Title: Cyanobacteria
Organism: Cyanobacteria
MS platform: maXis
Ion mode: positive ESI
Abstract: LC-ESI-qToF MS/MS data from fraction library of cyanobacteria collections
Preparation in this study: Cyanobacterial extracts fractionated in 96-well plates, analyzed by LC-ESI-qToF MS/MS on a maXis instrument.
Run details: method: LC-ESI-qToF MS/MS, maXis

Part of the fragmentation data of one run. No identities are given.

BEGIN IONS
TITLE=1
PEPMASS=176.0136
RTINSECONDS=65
137.0003 999
97.9931 586
146.0044 494
106.9986 440
101.0016 304
116.0046 185
137.9971 110
147.0037 70
134.9544 66
100.0762 57
125.0111 48
140.0097 46
107.9995 44
145.9592 44
90.9793 41
67.0441 40
98.9888 40
146.1081 39
140.9958 38
99.9894 37
134.9828 37
144.9918 35
END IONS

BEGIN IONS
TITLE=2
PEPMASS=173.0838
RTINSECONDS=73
97.9932 999
106.9985 533
137.0009 451
146.0049 292
116.0040 207
132.0064 94
125.0090 58
143.9920 51
134.9819 49
114.9732 48
115.8416 48
141.9026 47
125.0996 46
137.9988 46
150.0149 46
122.9767 44
90.9889 44
130.9526 42
170.9540 42
126.0102 41
150.9525 41
105.9797 40
END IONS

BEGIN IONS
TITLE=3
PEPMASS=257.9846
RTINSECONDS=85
178.9454 999
134.9558 696
179.9615 244
196.9551 194
180.9423 182
137.0910 96
227.0943 87
177.9504 82
150.9503 73
197.9739 70
256.2656 68
136.9557 65
166.9650 61
236.9529 60
178.9822 55
135.8895 54
161.9421 53
162.1422 53
135.9528 52
171.8976 52
176.9523 52
182.9461 52
END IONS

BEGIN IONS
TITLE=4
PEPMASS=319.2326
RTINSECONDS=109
162.9723 999
240.9871 329
180.9851 222
164.9675 137
241.9935 118
242.9818 105
259.0056 103
239.9846 89
163.9779 77
178.9432 76
241.1127 71
116.9667 65
262.1058 65
135.9512 63
148.1484 58
179.9590 58
194.1413 58
212.8990 58
281.0646 57
134.9690 52
136.9719 52
283.0569 51
END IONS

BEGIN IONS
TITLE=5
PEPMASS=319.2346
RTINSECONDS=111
162.9731 999
240.9848 836
242.9809 276
180.9810 216
241.9958 127
254.9472 91
147.9475 82
239.9767 79
181.9940 75
239.1604 75
317.1252 74
227.0609 72
240.8563 72
317.1996 72
164.9647 67
221.0450 67
316.9161 67
204.9649 65
198.9894 63
211.0561 63
277.2107 63
167.9975 62
END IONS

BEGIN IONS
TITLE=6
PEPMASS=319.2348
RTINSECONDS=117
162.9729 999
240.9879 616
180.9837 227
258.9951 101
242.9833 82
241.9863 40
164.9687 39
163.9780 37
317.2105 36
260.9988 33
201.9699 29
182.9819 28
219.9704 27
184.9813 24
204.9851 23
209.9735 23
250.0769 23
147.9500 22
173.0894 22
177.1295 22
181.9861 22
199.1485 22
END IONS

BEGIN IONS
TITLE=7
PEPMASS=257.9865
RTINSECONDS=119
178.9452 999
134.9550 317
196.9526 176
179.9612 157
197.9808 115
219.0968 101
180.9450 71
207.1707 70
219.9625 70
162.9703 69
189.1620 60
182.0946 54
218.9942 53
128.9381 52
176.9546 52
158.9668 49
163.9463 49
180.0045 49
238.1365 48
141.0881 47
177.9493 47
212.9717 47
END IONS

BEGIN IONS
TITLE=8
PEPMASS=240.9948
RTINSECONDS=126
162.9716 999
180.9817 147
163.9762 108
119.9867 89
118.9859 86
161.9697 86
164.9742 85
165.9838 83
199.9441 79
239.1248 79
171.7930 77
158.9794 74
149.9710 71
140.0735 67
179.1042 64
181.9914 64
133.0820 52
192.8678 52
224.9127 51
END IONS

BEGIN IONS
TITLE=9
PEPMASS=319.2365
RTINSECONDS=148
162.9730 999
240.9864 590
163.9758 132
180.9823 124
164.9713 93
195.9009 88
281.1017 85
209.9791 74
317.2061 74
188.1299 73
160.1282 70
101.9395 65
283.1007 63
238.9790 62
241.9574 62
242.9931 60
237.0262 57
242.0007 57
241.9790 56
153.0727 54
280.1214 54
END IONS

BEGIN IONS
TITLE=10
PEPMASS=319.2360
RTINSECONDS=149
162.9718 999
240.9871 415
180.9843 182
241.9959 180
164.9672 148
200.0794 109
159.1176 105
204.9538 105
241.0234 99
179.9635 97
73.0890 93
168.9562 93
317.1730 91
135.8864 89
164.9394 83
191.9707 81
163.9771 77
242.9835 73
239.1370 55
END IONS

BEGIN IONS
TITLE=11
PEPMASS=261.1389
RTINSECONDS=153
180.9464 999
259.0969 547
184.0244 382
93.8996 358
184.9571 358
185.0843 335
220.1506 311
225.1607 306
146.0029 300
176.0083 300
222.0714 282
254.0839 282
101.9636 264
152.9522 264
171.9471 259
183.9611 259
203.1456 259
229.1172 259
91.9560 253
214.9517 253
236.9865 253
106.8462 247
END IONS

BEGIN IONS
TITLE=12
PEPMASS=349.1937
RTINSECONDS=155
347.2533 999
281.7394 609
347.2259 512
242.0008 471
270.8784 439
253.9379 414
101.0052 382
270.9931 365
272.0360 365
194.9577 357
213.9490 349
255.9101 349
235.2035 341
347.1729 341
269.9686 333
140.9181 325
270.9014 325
292.9161 317
271.9441 309
278.8870 309
154.1384 301
277.2441 301
END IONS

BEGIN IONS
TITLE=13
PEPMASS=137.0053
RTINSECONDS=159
97.9933 999
106.9987 717
116.0040 692
98.9893 131
107.9958 80
119.0447 78
121.0379 77
89.9818 75
125.0141 72
105.9770 68
119.9978 66
88.0085 64
90.0800 64
117.9938 63
120.0436 62
126.0037 62
90.9815 61
106.9780 61
114.9843 61
116.9045 59
123.9876 59
134.9731 59
END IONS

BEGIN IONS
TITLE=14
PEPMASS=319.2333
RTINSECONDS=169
162.9731 999
240.9864 714
180.9837 187
242.9867 136
281.2817 100
249.9792 99
203.9973 86
130.9301 71
131.0121 71
202.1367 71
163.9742 65
112.9232 62
164.9699 62
209.0801 62
317.1951 62
207.1076 60
175.0377 57
265.1209 57
241.9861 55
116.9667 54
182.0235 54
END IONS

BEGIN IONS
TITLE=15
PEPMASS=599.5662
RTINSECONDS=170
486.4306 999
140.1435 938
460.4164 918
348.2908 656
537.0340 656
520.4171 636
214.1526 605
509.1908 605
454.8614 575
477.0198 535
529.5101 535
446.8593 525
429.8562 515
519.4915 515
540.5220 505
398.0059 494
458.9456 494
528.5023 494
374.3052 484
460.1146 474
498.2246 474
527.6294 464
END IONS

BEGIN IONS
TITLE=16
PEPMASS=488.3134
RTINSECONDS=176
241.0390 999
288.9322 981
373.1766 981
380.1644 963
452.2639 963
257.1006 910
333.8903 910
417.0909 910
140.9631 892
370.9270 892
294.0143 874
429.0363 874
331.3639 856
376.8868 856
421.1737 856
386.7667 820
394.9353 820
136.9728 803
372.9191 803
369.8774 785
442.2085 785
262.9158 731
END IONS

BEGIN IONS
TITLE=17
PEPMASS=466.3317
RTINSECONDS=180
412.2842 999
430.2964 696
413.2888 331
448.3056 222
337.2522 183
431.2975 136
449.3069 102
432.3016 61
175.1477 57
209.1311 55
319.2394 48
414.2932 48
227.1418 40
169.1006 38
338.2544 35
404.8812 34
134.1012 33
158.0816 31
163.1091 30
263.1821 29
450.3034 28
145.0986 27
END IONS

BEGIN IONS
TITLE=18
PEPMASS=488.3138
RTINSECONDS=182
414.2637 999
413.2667 830
406.1956 439
470.2878 432
282.9165 405
378.9385 358
388.0471 358
415.2794 331
425.0707 331
361.1291 310
431.2812 310
193.0973 297
306.0519 290
422.2522 290
260.1313 283
396.2490 283
171.1076 277
330.9071 277
375.1781 270
204.8853 263
347.9159 263
257.1385 257
END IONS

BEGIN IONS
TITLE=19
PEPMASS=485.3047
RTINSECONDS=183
470.2917 999
227.1390 685
471.2863 599
377.0154 533
448.3059 523
193.0863 485
203.1511 457
337.2478 447
175.1458 428
446.9500 428
345.1852 419
238.8744 409
156.9906 400
483.1865 400
283.9854 390
331.1606 380
399.0829 380
416.8668 380
197.1369 371
329.2473 371
398.9278 371
218.0910 361
END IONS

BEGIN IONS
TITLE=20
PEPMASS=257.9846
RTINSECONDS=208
178.9455 999
134.9559 334
179.9590 234
256.2620 224
196.9549 222
197.9730 109
219.0968 108
239.1485 96
180.9486 93
181.9594 93
225.2265 82
123.0769 81
193.0671 77
135.9561 74
133.0339 72
211.1605 71
129.0536 69
177.9651 69
222.0863 69
195.1162 66
152.9448 65
221.1204 65
END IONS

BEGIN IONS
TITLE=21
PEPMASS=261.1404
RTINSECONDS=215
178.9492 999
162.9691 861
184.0295 724
134.9525 572
181.0259 480
218.9617 480
198.9601 465
195.0130 427
130.0093 419
138.9731 419
68.0174 412
203.0432 412
136.9463 404
259.2234 389
195.9257 381
244.9695 373
164.9706 366
161.1171 351
123.0737 336
179.9537 336
210.8566 336
243.1815 336
END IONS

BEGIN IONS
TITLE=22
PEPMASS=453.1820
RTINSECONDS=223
419.7404 999
136.9673 963
412.0326 963
271.0813 907
152.9520 888
313.2137 870
421.9984 833
191.0065 814
315.8611 796
352.1197 796
313.2595 777
421.3771 777
218.1350 759
236.8575 759
374.1762 759
143.9250 740
437.3576 740
378.8531 722
220.9365 703
386.1672 703
451.1928 703
237.0321 648
END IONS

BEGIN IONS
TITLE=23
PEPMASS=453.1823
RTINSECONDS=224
212.9890 999
200.1634 892
214.9133 820
319.0560 803
393.8867 803
373.2102 785
447.5429 767
347.9786 731
375.1545 731
283.2074 713
313.1783 713
436.3713 713
404.4961 678
435.5319 660
204.8879 642
374.1952 624
435.2329 624
END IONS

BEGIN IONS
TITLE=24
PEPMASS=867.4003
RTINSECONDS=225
453.1659 999
454.1679 312
455.1683 117
456.1646 24
END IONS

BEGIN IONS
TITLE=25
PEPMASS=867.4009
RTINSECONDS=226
453.1663 999
454.1702 268
455.1693 110
456.1726 29
END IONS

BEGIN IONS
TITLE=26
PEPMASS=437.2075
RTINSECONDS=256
282.8970 999
384.0201 752
356.9964 728
396.0320 654
305.8925 641
360.9181 629
378.2539 604
353.4066 592
205.0282 579
333.1708 579
350.9004 579
363.8772 579
373.1692 579
416.2827 579
432.2085 579
373.8654 567
299.9654 555
278.8210 543
366.3606 543
190.8777 518
360.8689 518
351.1353 506
END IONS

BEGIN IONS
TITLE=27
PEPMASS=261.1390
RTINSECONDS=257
162.9718 999
259.1104 999
259.1696 636
179.9621 627
259.2760 554
227.1303 500
147.1017 491
158.9546 472
181.0076 445
133.1006 436
189.8616 436
245.1913 427
116.9756 409
201.0435 409
218.9829 409
258.9677 409
126.8945 400
181.9595 400
209.0086 391
220.0061 391
220.9281 373
113.0567 363
END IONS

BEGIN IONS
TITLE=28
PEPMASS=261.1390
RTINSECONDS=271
179.9593 999
184.0299 367
259.1256 305
259.1013 291
229.1204 255
167.1425 246
197.0170 246
227.0494 246
232.0854 246
193.2055 228
207.9223 224
107.9664 215
162.9467 215
198.9550 215
176.0058 206
178.9492 206
250.1276 206
220.1036 202
203.0749 197
148.9761 193
158.9571 193
217.8886 193
END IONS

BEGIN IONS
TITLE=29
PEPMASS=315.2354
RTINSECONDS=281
313.2120 999
313.1812 632
200.0932 491
189.0475 476
220.9484 468
235.1310 453
251.9719 437
236.1657 429
249.0454 429
162.9784 414
266.0453 414
234.9561 398
135.0500 390
246.0673 390
273.8904 382
235.9517 375
187.1123 359
197.9032 351
197.9368 343
237.1608 343
183.0750 336
245.9331 336
END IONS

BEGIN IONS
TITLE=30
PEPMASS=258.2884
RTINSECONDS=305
179.9570 999
256.2569 956
219.0943 715
134.9531 663
197.9777 586
163.1499 482
213.0708 465
256.2996 465
105.9143 448
176.9761 448
189.1617 448
219.9292 431
48.0075 422
147.1113 422
152.9670 422
162.9720 422
205.2189 414
151.1116 396
215.0422 396
179.0047 388
198.9015 379
178.9462 370
END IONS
